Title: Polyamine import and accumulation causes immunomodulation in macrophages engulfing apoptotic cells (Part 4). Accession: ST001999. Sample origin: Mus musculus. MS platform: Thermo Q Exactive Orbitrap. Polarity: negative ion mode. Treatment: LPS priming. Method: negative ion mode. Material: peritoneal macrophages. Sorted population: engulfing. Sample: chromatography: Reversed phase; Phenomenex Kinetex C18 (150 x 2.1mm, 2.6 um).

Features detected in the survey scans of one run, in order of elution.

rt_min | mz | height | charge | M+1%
3.87 | 193.072 | 3.4e4 | - | -
3.87 | 258.881 | 3.3e4 | - | -
3.87 | 146.054 | 3.0e4 | - | -
3.87 | 184.062 | 2.8e4 | - | -
3.87 | 287.880 | 1.9e4 | - | -
3.87 | 298.864 | 1.9e4 | - | -
3.87 | 66.010 | 1.7e4 | - | -
3.88 | 178.061 | 6.5e4 | - | -
3.88 | 338.988 | 2.0e4 | - | -
3.88 | 355.851 | 1.6e4 | - | -
3.88 | 221.121 | 1.4e5 | - | -
3.88 | 256.902 | 9.2e4 | - | -
3.88 | 196.894 | 8.3e4 | - | -
3.88 | 138.889 | 7.1e4 | - | -
3.88 | 272.883 | 7.0e4 | - | -
3.88 | 105.018 | 6.2e4 | - | -
3.88 | 274.879 | 6.2e4 | - | -
3.88 | 98.965 | 5.0e4 | - | -
3.88 | 118.898 | 4.1e4 | - | -
3.88 | 352.856 | 3.9e4 | - | -
3.88 | 93.044 | 3.6e4 | - | -
3.88 | 191.056 | 3.2e4 | - | -
3.88 | 505.988 | 3.0e4 | - | -
3.88 | 336.868 | 2.9e4 | - | -
3.88 | 175.951 | 2.4e4 | - | -
3.88 | 274.352 | 2.2e4 | - | -
3.88 | 201.077 | 2.2e4 | - | -
3.89 | 299.098 | 1.1e5 | - | -
3.89 | 93.021 | 2.1e4 | - | -
3.89 | 109.998 | 2.0e4 | - | -
3.89 | 139.061 | 1.9e4 | - | -
3.89 | 240.076 | 1.8e4 | - | -
3.89 | 133.922 | 1.6e4 | - | -
3.89 | 285.083 | 7.1e4 | - | -
3.89 | 192.910 | 6.2e4 | - | -
3.89 | 158.071 | 2.9e4 | - | -
3.89 | 247.896 | 1.8e4 | - | -
3.89 | 230.104 | 1.5e4 | - | -
3.89 | 273.883 | 1.5e4 | - | -
3.90 | 115.989 | 4.4e4 | - | -
3.90 | 210.078 | 2.0e4 | - | -
3.90 | 167.056 | 1.4e4 | - | -
3.91 | 195.905 | 1.8e5 | - | -
3.91 | 115.029 | 6.5e4 | - | -
3.91 | 157.061 | 4.9e4 | - | -
3.91 | 158.046 | 3.4e4 | - | -
3.91 | 138.909 | 2.2e4 | - | -
3.91 | 102.029 | 1.6e4 | - | -
3.91 | 118.950 | 1.6e4 | - | -
3.91 | 111.038 | 1.6e4 | - | -
3.91 | 222.124 | 1.5e4 | - | -
3.91 | 372.862 | 1.4e4 | - | -
3.91 | 134.054 | 1.4e4 | - | -
3.91 | 131.035 | 1.7e5 | - | -
3.91 | 119.060 | 9.4e4 | - | -
3.91 | 158.924 | 3.5e4 | - | -
3.91 | 216.088 | 2.4e4 | - | -
3.91 | 144.976 | 2.4e4 | - | -
3.91 | 214.073 | 2.2e4 | - | -
3.91 | 191.019 | 2.0e4 | - | -
3.91 | 254.900 | 1.4e4 | - | -
3.91 | 287.880 | 1.2e4 | - | -
3.92 | 255.232 | 4.7e4 | - | -
3.92 | 74.960 | 2.9e4 | - | -
3.92 | 147.055 | 2.3e4 | - | -
3.92 | 165.040 | 2.2e4 | - | -
3.92 | 117.930 | 1.6e4 | - | -
3.92 | 157.068 | 1.2e4 | - | -
3.92 | 117.002 | 9.9e4 | - | -
3.92 | 136.897 | 4.7e4 | - | -
3.92 | 180.077 | 2.4e4 | - | -
3.92 | 118.028 | 1.4e4 | - | -
3.93 | 82.953 | 5.3e4 | - | -
3.93 | 198.904 | 2.0e4 | - | -
3.94 | 134.889 | 5.2e4 | - | -
3.94 | 94.028 | 5.0e4 | - | -
3.94 | 207.105 | 3.2e4 | - | -
3.94 | 292.836 | 3.1e4 | - | -
3.94 | 117.986 | 2.0e4 | - | -
3.94 | 84.950 | 1.8e4 | - | -
3.94 | 174.985 | 1.6e4 | - | -
3.94 | 117.044 | 5.3e4 | - | -
3.94 | 192.077 | 3.5e4 | - | -
3.95 | 129.044 | 1.7e4 | - | -
3.95 | 167.045 | 1.7e4 | - | -
3.95 | 196.909 | 1.5e4 | - | -
3.95 | 207.088 | 1.4e4 | - | -
3.96 | 234.819 | 2.3e4 | - | -
3.96 | 134.900 | 4.4e4 | - | -
3.96 | 149.082 | 1.4e4 | - | -
3.96 | 155.035 | 1.4e4 | - | -
3.97 | 134.889 | 5.2e4 | - | -
3.97 | 124.003 | 3.1e4 | - | -
3.97 | 140.001 | 2.9e4 | - | -
3.97 | 96.983 | 1.7e4 | - | -
3.97 | 219.088 | 1.4e4 | - | -
3.97 | 70.011 | 1.3e4 | - | -
3.97 | 217.853 | 9.9e4 | - | -
3.97 | 124.058 | 3.5e4 | - | -
3.97 | 153.029 | 2.4e4 | - | -
